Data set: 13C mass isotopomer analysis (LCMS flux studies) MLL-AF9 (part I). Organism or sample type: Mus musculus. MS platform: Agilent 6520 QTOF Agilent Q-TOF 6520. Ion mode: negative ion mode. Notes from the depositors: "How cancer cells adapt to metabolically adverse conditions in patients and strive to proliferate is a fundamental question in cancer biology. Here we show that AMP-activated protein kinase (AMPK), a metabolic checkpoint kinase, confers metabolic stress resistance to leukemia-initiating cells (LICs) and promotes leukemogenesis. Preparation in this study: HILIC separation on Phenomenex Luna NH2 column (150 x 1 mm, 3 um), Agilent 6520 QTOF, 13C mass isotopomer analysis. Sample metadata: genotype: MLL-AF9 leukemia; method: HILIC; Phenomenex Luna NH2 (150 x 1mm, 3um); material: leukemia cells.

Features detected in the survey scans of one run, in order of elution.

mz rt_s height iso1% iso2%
821.546 459 4.6e3 40 -
777.563 459 4.3e3 - -
762.512 459 4.0e3 - -
750.550 459 2.9e3 - -
298.987 459 2.9e3 - -
215.032 459 2.2e3 - -
208.934 459 2.2e3 - -
873.558 459 2.1e3 - -
718.460 459 1.7e3 65 -
748.531 459 1.6e3 - -
812.534 459 1.6e3 - -
789.534 459 1.5e3 - -
210.931 459 1.2e3 - -
808.519 460 4.2e3 - -
720.494 460 2.0e3 - -
702.542 460 1.8e3 - -
723.502 460 1.8e3 - -
503.165 460 1.4e3 - -
466.146 460 1.3e3 - -
270.975 461 4.5e3 30 -
251.104 461 2.7e3 - -
675.477 461 2.2e3 - -
586.529 461 1.4e3 46 42
703.531 461 1.2e3 - -
847.614 462 2.9e3 - -
756.511 462 2.1e3 - -
846.567 462 2.1e3 - -
848.631 462 2.0e3 - -
649.476 462 1.4e3 53 -
217.047 462 1.4e3 - -
298.989 463 3.9e3 - -
755.535 463 3.6e3 - -
271.096 463 1.9e3 - -
852.572 463 1.6e3 - -
872.575 463 1.4e3 - -
743.541 463 1.2e3 - -
388.132 463 1.2e3 - -
959.568 464 5.5e3 54 38
933.557 464 3.6e3 70 52
173.091 464 2.5e3 - -
309.082 464 2.3e3 - -
982.570 464 1.9e3 - -
958.569 464 1.4e3 - -
634.522 465 4.9e3 52 45
216.067 465 3.3e3 - -
873.572 465 2.8e3 56 45
278.113 465 1.8e3 - -
198.989 465 1.8e3 - -
831.577 465 1.5e3 - -
392.118 465 1.3e3 - -
633.528 465 1.3e3 - -
465.152 466 3.0e3 - -
756.532 466 1.6e3 - -
217.117 467 3.5e3 - -
465.156 468 3.1e3 - -
316.119 468 2.5e3 - -
751.558 468 1.5e3 - -
130.990 468 1.4e3 - -
186.108 469 1.9e3 - -
846.581 469 1.8e3 - -
180.989 469 1.2e3 - -
537.507 470 1.7e3 - -
856.605 470 1.5e3 - -
848.619 470 1.3e3 - -
193.052 470 1.2e3 - -
479.174 470 1.2e3 - -
843.591 471 2.1e3 - -
629.544 472 2.1e3 46 -
399.056 472 1.5e3 - -
832.594 472 1.2e3 - -
130.992 472 1.2e3 - -
89.024 473 2.5e3 - -
466.153 473 1.3e3 - -
627.538 474 5.6e3 - -
826.595 475 5.7e3 - -
628.542 475 5.0e3 - -
115.021 476 5.0e3 - -
148.990 476 3.0e3 - -
497.192 476 2.1e3 - -
442.224 476 1.6e3 - -
117.027 477 1.7e3 - -
141.018 477 1.2e3 - -
495.186 478 5.4e3 36 -
827.598 478 3.0e3 - -
832.604 478 1.5e3 - -
114.024 478 1.4e3 - -
201.038 478 1.2e3 - -
289.057 479 2.0e3 - -
225.023 479 1.6e3 - -
838.507 479 1.4e3 - -
280.982 479 1.2e3 - -
750.556 480 2.2e3 - -
598.519 480 1.9e3 - -
288.986 480 1.7e3 - -
224.021 480 1.4e3 - -
186.110 482 2.7e3 - -
222.014 482 2.4e3 - -
763.523 482 1.3e3 - -
74.025 483 2.9e3 - -
852.608 483 2.7e3 - -
581.150 483 1.3e3 - -
600.237 484 1.3e3 - -
829.576 485 3.2e3 - -
230.985 487 1.3e3 - -
479.171 488 1.2e3 - -
812.527 488 1.2e3 - -
580.504 489 3.8e3 49 -
582.510 489 2.8e3 - -
734.500 489 1.4e3 - -
584.517 489 1.3e3 - -
154.948 489 1.3e3 - -
289.060 490 1.8e3 - -
154.946 490 1.5e3 - -
578.497 491 5.6e3 52 -
727.532 491 1.2e3 - -
777.573 492 4.5e3 - -
744.557 492 1.6e3 - -
261.055 492 1.4e3 - -
685.594 492 1.3e3 - -
359.119 492 1.2e3 - -
583.514 493 1.6e3 - -
244.129 493 1.3e3 - -
654.554 493 1.3e3 - -
407.154 493 1.2e3 - -
597.528 495 4.9e3 - -
121.029 495 1.6e3 - -
536.503 496 4.4e3 - -
830.572 496 3.0e3 - -
807.570 496 1.4e3 - -
599.500 497 4.8e3 53 -
912.570 497 1.3e3 - -
292.069 498 1.7e3 - -
853.608 498 1.6e3 - -
391.285 498 1.6e3 - -
465.155 499 3.7e3 - -
656.568 499 1.5e3 - -
796.543 499 1.3e3 - -
271.099 500 2.7e3 - -
650.465 500 1.7e3 - -
728.541 500 1.7e3 - -
789.599 500 1.3e3 - -
756.541 500 1.2e3 - -
785.517 501 2.2e3 - -
733.485 502 4.3e3 - -
678.453 502 2.1e3 - -
675.466 502 1.3e3 - -
605.293 502 1.2e3 - -
734.498 503 1.4e3 - -
598.510 505 2.8e3 - -
722.508 505 1.3e3 - -
172.061 506 2.0e3 - -
160.061 506 1.7e3 - -
839.532 506 1.4e3 - -
912.585 506 1.3e3 - -
389.305 507 1.2e3 - -
271.150 507 1.2e3 - -
598.502 508 2.9e3 - -
848.638 508 1.5e3 - -
684.589 509 3.0e3 - -
406.157 509 2.7e3 - -
144.030 509 1.2e3 - -
437.265 510 3.3e3 27 -
760.505 510 2.2e3 - -
784.513 511 4.9e3 - -
466.149 511 1.4e3 - -
260.978 511 1.3e3 - -
129.088 511 1.3e3 - -
445.135 512 1.5e3 - -
359.114 512 1.2e3 - -
582.255 513 1.8e3 37 -
546.280 513 1.6e3 - -
152.995 513 1.2e3 - -
302.054 514 1.5e3 - -
227.200 514 1.4e3 - -
256.235 515 1.3e3 - -
872.685 515 1.2e3 49 -
729.558 515 1.2e3 - -
943.510 516 1.7e3 59 -
212.023 517 3.1e3 - -
510.317 517 2.3e3 - -
544.269 517 1.2e3 - -
767.554 518 1.2e3 - -
728.551 519 2.0e3 - -
218.994 519 1.9e3 - -
538.313 519 1.7e3 36 -
313.111 520 5.2e3 - -
203.100 520 2.3e3 - -
371.072 520 1.7e3 - -
167.042 520 1.2e3 - -
522.282 521 3.1e3 - -
711.320 521 1.8e3 - -
889.616 522 3.3e3 46 -
445.129 522 1.4e3 - -
227.065 523 2.4e3 - -
329.090 523 1.6e3 - -
510.304 523 1.2e3 - -
174.087 525 1.6e3 - -
176.043 525 1.4e3 - -
251.103 527 1.2e3 - -
912.568 528 1.4e3 - -
